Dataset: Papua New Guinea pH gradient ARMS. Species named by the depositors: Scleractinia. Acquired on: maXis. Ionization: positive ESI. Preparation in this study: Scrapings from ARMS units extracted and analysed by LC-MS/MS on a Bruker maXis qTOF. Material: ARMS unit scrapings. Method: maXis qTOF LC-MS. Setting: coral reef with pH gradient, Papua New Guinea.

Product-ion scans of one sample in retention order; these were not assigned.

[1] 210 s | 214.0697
mz,intensity
175.108,100
207.047,52
189.124,45
206.049,42
200.036,34
167.090,34
193.039,32
192.038,27
160.086,24
209.976,22
207.097,22
194.043,19
178.026,18
153.079,17
204.132,17
208.050,17
133.069,17
170.061,16
130.040,16
172.083,16
199.039,16
174.991,16
188.115,16
211.977,15
87.907,14
126.990,14
131.060,14
125.989,14
159.074,14
154.966,13
101.949,13
174.099,13
176.014,13
105.035,12
203.118,12
143.997,12

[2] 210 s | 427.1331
mz,intensity
414.098,100
252.008,89
188.115,80
383.077,56
226.902,56
334.009,53
298.937,48
295.129,47
365.204,45
413.099,45
283.870,44
175.110,40
254.007,40
347.191,40
266.000,39
332.792,38
421.666,38
255.120,37
170.941,36
249.113,36
180.978,32
337.931,32
425.102,32
189.121,31
386.078,30
412.094,30
270.872,28
223.991,27
348.212,27
425.134,25
188.792,25
241.034,25
269.207,25
419.234,23
272.946,22
411.075,21

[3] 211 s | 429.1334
mz,intensity
427.127,100
254.013,71
171.027,31
186.997,30
255.043,30
291.095,29
289.000,28
290.952,28
123.040,26
214.914,26
294.890,26
331.972,26
160.979,25
305.903,25
179.905,25
279.125,25
310.873,25
398.057,24
415.095,24
280.874,24
384.051,24
136.047,23
189.110,23
240.108,23
410.224,23
208.899,23
368.841,22
176.103,22
316.166,22
263.109,21
412.104,21
385.065,19
336.345,18
339.198,17
252.033,17
427.238,17

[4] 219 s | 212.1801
mz,intensity
152.142,100
170.152,29
109.102,29
127.940,24
126.131,23
93.071,22
99.033,22
110.072,22
96.082,20
138.070,19
118.966,19
171.150,19
91.053,18
114.103,18
123.071,18
124.113,18
126.988,17
107.084,17
121.976,16
140.954,16
96.057,15
110.095,15
143.003,15
154.135,15
109.971,14
197.102,13
97.064,13
165.134,12
153.148,11
184.016,10
122.031,5

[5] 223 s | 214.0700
mz,intensity
188.115,100
160.085,85
167.093,57
146.079,40
189.120,38
199.041,30
132.067,25
161.094,22
174.101,19
159.082,18
175.107,16
206.046,16
200.038,16
192.039,15
145.074,15
133.074,13
139.074,13
211.978,13
131.059,11
176.111,11
207.048,11
210.986,11
173.093,10
147.078,9
193.036,9
158.077,9
162.095,9
138.067,8
172.084,8
134.079,8
172.023,8
209.978,7
144.065,7
171.022,6
179.034,6
201.045,6

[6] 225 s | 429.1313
mz,intensity
188.117,100
189.120,52
427.125,41
348.197,33
160.082,31
319.171,26
254.012,17
333.179,17
319.107,15
187.109,15
310.916,14
170.030,14
270.928,14
312.930,14
384.087,13
205.012,13
252.059,13
311.007,12
283.154,12
283.124,12
347.199,12
296.163,11
309.090,11
349.878,11
160.006,11
339.217,11
427.234,11
382.061,10
396.935,10
304.923,10
273.897,9
337.003,9
427.267,9
339.180,8
134.850,8
412.129,7

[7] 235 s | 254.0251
mz,intensity
206.049,100
237.996,71
247.004,64
246.004,62
207.048,53
244.999,52
238.992,43
199.035,42
191.027,41
211.972,37
224.986,36
223.989,34
241.005,34
226.986,33
231.990,32
225.984,30
209.974,29
145.074,25
204.923,25
248.001,25
160.083,24
192.026,24
129.051,24
179.026,23
215.063,22
132.075,22
123.098,22
131.061,21
170.014,21
227.931,21
230.946,21

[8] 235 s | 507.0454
mz,intensity
505.036,100
492.017,26
188.116,21
253.106,20
255.012,19
369.320,19
463.963,19
437.110,18
405.153,18
412.085,17
266.030,16
315.014,16
504.851,16
206.811,16
426.120,16
297.916,15
447.191,15
464.150,14
107.967,13
372.041,13
252.011,13
296.982,13
413.087,13
485.257,13
325.133,12
382.088,12
490.003,11
206.928,11
323.209,11
422.059,9
273.956,9
253.042,7

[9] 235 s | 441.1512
mz,intensity
202.132,100
188.116,44
291.155,38
248.956,30
266.101,28
288.132,28
347.110,28
382.057,27
305.163,27
311.242,27
348.197,26
362.222,25
438.259,25
272.897,24
174.105,24
438.009,24
158.076,22
172.102,22
314.005,22
182.045,21
203.137,21
175.049,20
215.139,20
327.214,20
231.900,20
332.176,20
335.029,20
339.213,20
422.979,20
261.904,19
347.196,19
428.140,19
310.130,18
201.141,18
267.135,18
346.184,18

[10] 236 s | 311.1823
mz,intensity
144.081,100
121.060,45
145.083,38
143.075,23
123.113,21
241.112,21
131.073,20
208.978,20
227.094,20
218.097,19
175.115,19
189.017,19
197.018,18
101.945,18
110.976,18
121.075,18
148.064,18
237.905,17
267.952,17
162.090,17
171.090,17
235.099,17
301.945,17
117.066,15
264.131,15
267.164,15
224.916,15
158.096,14
205.006,14
231.064,13
280.041,11
170.004,5

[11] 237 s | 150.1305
mz,intensity
135.102,100
134.096,50
120.080,30
136.109,29
150.127,19
108.082,6
94.064,6
115.052,6
121.079,6
122.099,5
93.069,5
109.083,5
134.940,5
107.074,4
121.979,4
132.077,3
140.980,3

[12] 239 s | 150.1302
mz,intensity
135.103,100
134.095,69
120.079,33
136.110,13
122.097,10
134.951,9
119.071,9
106.068,8
104.054,8
134.037,6
104.011,6
137.150,6
133.088,5
121.081,5
92.904,5
87.881,5
136.828,4
136.891,2
121.042,2
